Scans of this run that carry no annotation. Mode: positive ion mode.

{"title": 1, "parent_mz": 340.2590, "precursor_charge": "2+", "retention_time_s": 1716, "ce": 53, "mz_values": [100.112, 276.728, 340.260, 210.149, 343.307, 182.155, 227.176, 277.230, 213.178, 452.360, 209.165, 83.086, 331.254, 55.055], "intensity_values": [100, 74, 64, 56, 40, 34, 33, 32, 24, 23, 21, 20, 16, 15]}

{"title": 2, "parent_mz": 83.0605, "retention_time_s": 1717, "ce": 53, "mz_values": [83.061, 56.050, 73.543, 51.406], "intensity_values": [100, 14, 1, 1]}

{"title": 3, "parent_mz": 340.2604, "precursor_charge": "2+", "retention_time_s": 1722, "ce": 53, "mz_values": [100.112, 276.728, 340.260, 210.149, 277.230, 343.307, 227.176, 182.154, 209.165, 213.178, 452.361, 83.086, 344.310, 453.361], "intensity_values": [100, 61, 56, 52, 43, 42, 35, 34, 24, 22, 20, 18, 17, 14]}

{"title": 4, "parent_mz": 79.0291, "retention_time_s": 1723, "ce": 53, "mz_values": [63.998, 61.011, 62.019, 62.990, 52.019], "intensity_values": [100, 26, 7, 4, 3]}

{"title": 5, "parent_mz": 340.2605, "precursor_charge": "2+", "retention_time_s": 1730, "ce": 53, "mz_values": [100.112, 340.260, 276.728, 210.150, 343.307, 227.176, 182.155, 277.230, 209.165, 452.360, 213.179, 83.086, 331.255, 163.644], "intensity_values": [100, 93, 76, 55, 42, 33, 32, 28, 25, 24, 24, 21, 18, 15]}

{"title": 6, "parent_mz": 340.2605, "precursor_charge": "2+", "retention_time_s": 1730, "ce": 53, "mz_values": [100.112, 340.260, 276.728, 210.150, 343.307, 227.176, 182.155, 277.230, 213.178, 452.360, 209.165, 83.086, 331.254, 163.644], "intensity_values": [100, 83, 80, 63, 47, 41, 35, 31, 28, 27, 25, 18, 17, 15]}

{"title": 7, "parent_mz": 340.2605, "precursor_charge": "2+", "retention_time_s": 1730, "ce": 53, "mz_values": [100.112, 276.728, 340.260, 210.150, 343.307, 227.176, 182.154, 277.230, 452.361, 213.179, 209.165, 83.086, 331.255, 111.044], "intensity_values": [100, 76, 76, 57, 43, 34, 32, 29, 26, 25, 22, 21, 16, 15]}

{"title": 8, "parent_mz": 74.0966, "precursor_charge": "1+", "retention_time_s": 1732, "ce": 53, "mz_values": [74.097, 56.050, 58.029, 56.052, 59.433, 61.980, 54.923, 57.045, 60.647], "intensity_values": [100, 25, 23, 5, 4, 4, 3, 3, 3]}

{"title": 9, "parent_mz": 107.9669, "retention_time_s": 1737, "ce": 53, "mz_values": [62.982, 67.054, 92.050, 65.039, 68.049, 80.049, 93.057, 54.932, 83.986], "intensity_values": [100, 86, 61, 50, 29, 27, 27, 27, 26]}

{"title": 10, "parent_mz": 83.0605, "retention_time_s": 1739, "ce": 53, "mz_values": [83.061, 56.050, 67.112, 73.663, 74.858, 73.797, 59.866, 59.469, 53.088], "intensity_values": [100, 26, 3, 3, 3, 2, 2, 2, 2]}

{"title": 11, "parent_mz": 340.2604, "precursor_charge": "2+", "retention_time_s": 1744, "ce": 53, "mz_values": [100.112, 340.260, 276.728, 210.150, 343.307, 227.176, 213.179, 182.155, 277.230, 452.360, 209.165, 331.255, 83.086, 55.055], "intensity_values": [100, 90, 73, 56, 47, 38, 30, 28, 28, 24, 23, 18, 16, 13]}

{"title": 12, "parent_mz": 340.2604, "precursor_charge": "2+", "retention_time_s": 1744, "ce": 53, "mz_values": [100.112, 276.728, 340.260, 210.149, 343.307, 227.176, 182.154, 277.230, 213.179, 452.360, 83.086, 209.166, 331.255, 111.044], "intensity_values": [100, 85, 84, 58, 45, 39, 38, 35, 29, 27, 22, 22, 20, 16]}

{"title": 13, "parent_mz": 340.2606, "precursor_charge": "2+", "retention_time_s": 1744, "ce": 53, "mz_values": [100.112, 276.728, 340.260, 210.150, 343.307, 227.176, 182.154, 277.230, 209.165, 213.178, 452.360, 83.086, 331.255, 111.044], "intensity_values": [100, 78, 76, 51, 45, 38, 32, 32, 26, 26, 25, 22, 18, 13]}

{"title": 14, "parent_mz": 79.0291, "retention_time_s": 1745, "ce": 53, "mz_values": [63.998, 61.011, 62.019, 62.990, 52.019], "intensity_values": [100, 26, 7, 4, 4]}

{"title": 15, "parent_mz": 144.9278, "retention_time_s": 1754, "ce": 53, "mz_values": [121.966, 62.929, 103.956, 128.071, 100.076, 144.928, 81.034, 111.044], "intensity_values": [100, 59, 7, 5, 4, 3, 2, 2]}

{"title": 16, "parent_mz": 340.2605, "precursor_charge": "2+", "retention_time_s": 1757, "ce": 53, "mz_values": [100.112, 340.260, 276.728, 210.150, 343.307, 227.176, 182.154, 213.178, 277.230, 452.360, 209.165, 83.086, 331.254, 163.644], "intensity_values": [100, 88, 78, 58, 47, 37, 35, 29, 28, 27, 26, 23, 23, 13]}

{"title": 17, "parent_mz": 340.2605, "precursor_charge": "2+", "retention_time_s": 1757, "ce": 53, "mz_values": [100.112, 340.260, 276.728, 210.149, 343.307, 277.230, 182.155, 227.176, 213.179, 452.360, 209.165, 331.254, 83.086, 163.644], "intensity_values": [100, 82, 78, 54, 48, 37, 33, 32, 24, 24, 22, 21, 19, 14]}

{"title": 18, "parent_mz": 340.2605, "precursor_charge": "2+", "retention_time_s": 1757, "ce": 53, "mz_values": [100.112, 340.260, 276.728, 210.149, 343.307, 277.230, 227.176, 182.154, 452.360, 213.178, 209.165, 83.086, 331.254, 163.644], "intensity_values": [100, 73, 69, 54, 45, 33, 30, 28, 23, 22, 21, 19, 16, 14]}

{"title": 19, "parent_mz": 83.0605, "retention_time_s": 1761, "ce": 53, "mz_values": [83.061, 56.050, 62.170, 55.055, 51.404, 59.811], "intensity_values": [100, 32, 3, 3, 3, 3]}

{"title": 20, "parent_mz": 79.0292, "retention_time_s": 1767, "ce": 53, "mz_values": [63.998, 61.011, 62.019, 52.019, 62.990], "intensity_values": [100, 25, 7, 5, 4]}

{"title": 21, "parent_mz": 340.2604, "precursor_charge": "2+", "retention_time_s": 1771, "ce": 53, "mz_values": [100.112, 340.260, 276.728, 210.150, 343.307, 227.176, 277.230, 182.155, 213.179, 452.360, 209.165, 83.086, 331.255, 128.071], "intensity_values": [100, 92, 89, 60, 48, 34, 33, 31, 30, 26, 25, 23, 22, 14]}

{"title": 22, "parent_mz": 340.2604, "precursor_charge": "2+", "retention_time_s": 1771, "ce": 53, "mz_values": [100.112, 340.260, 276.728, 210.150, 343.307, 227.176, 182.155, 277.230, 213.179, 452.361, 209.165, 331.255, 83.086, 111.044], "intensity_values": [100, 83, 78, 55, 48, 34, 34, 31, 28, 25, 24, 21, 19, 15]}

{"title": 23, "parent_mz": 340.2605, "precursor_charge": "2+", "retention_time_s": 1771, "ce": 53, "mz_values": [100.112, 276.728, 340.260, 210.150, 343.307, 227.176, 277.230, 182.154, 213.178, 209.165, 452.361, 83.086, 331.255, 111.044], "intensity_values": [100, 76, 71, 54, 44, 33, 31, 30, 27, 23, 22, 21, 20, 11]}

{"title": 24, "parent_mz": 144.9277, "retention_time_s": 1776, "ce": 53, "mz_values": [121.966, 62.929, 103.956, 128.071, 100.076, 144.928, 111.044, 81.034, 122.970], "intensity_values": [100, 64, 7, 5, 4, 4, 2, 2, 2]}

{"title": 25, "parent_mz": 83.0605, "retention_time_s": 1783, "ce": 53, "mz_values": [83.061, 56.050, 51.376, 72.637], "intensity_values": [100, 30, 4, 3]}

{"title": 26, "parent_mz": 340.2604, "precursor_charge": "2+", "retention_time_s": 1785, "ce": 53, "mz_values": [100.112, 340.260, 276.728, 210.150, 343.307, 227.176, 213.179, 277.230, 182.154, 452.360, 209.165, 331.255, 83.086, 111.044], "intensity_values": [100, 94, 80, 60, 53, 43, 36, 34, 33, 28, 24, 21, 20, 15]}

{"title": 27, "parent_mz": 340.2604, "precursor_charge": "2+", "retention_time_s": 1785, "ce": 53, "mz_values": [100.112, 340.260, 276.728, 210.149, 343.307, 227.176, 182.154, 277.230, 452.360, 213.178, 209.165, 83.086, 331.255, 163.644], "intensity_values": [100, 78, 76, 56, 44, 35, 32, 29, 26, 25, 23, 20, 17, 14]}

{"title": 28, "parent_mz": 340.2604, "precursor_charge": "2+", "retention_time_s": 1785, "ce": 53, "mz_values": [100.112, 340.260, 276.728, 210.150, 343.307, 182.155, 227.176, 277.230, 213.178, 452.360, 209.165, 83.086, 331.255, 111.044], "intensity_values": [100, 73, 70, 59, 45, 37, 35, 33, 25, 22, 22, 21, 18, 13]}

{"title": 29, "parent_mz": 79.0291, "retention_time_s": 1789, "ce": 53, "mz_values": [63.998, 61.011, 62.019, 52.019, 62.990], "intensity_values": [100, 25, 8, 5, 4]}

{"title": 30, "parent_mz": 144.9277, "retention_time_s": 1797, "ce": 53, "mz_values": [121.966, 62.929, 103.956, 128.071, 144.928, 100.076, 122.970, 81.034, 111.044, 135.982], "intensity_values": [100, 63, 6, 5, 4, 4, 3, 2, 2, 2]}

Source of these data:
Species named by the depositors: Mus musculus
Mass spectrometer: Thermo Q Exactive Orbitrap
Sample: chromatography: HILIC; Merck SeQuant ZIC-pHILIC (150 x 2.1mm,5um); material: Feces
Dataset: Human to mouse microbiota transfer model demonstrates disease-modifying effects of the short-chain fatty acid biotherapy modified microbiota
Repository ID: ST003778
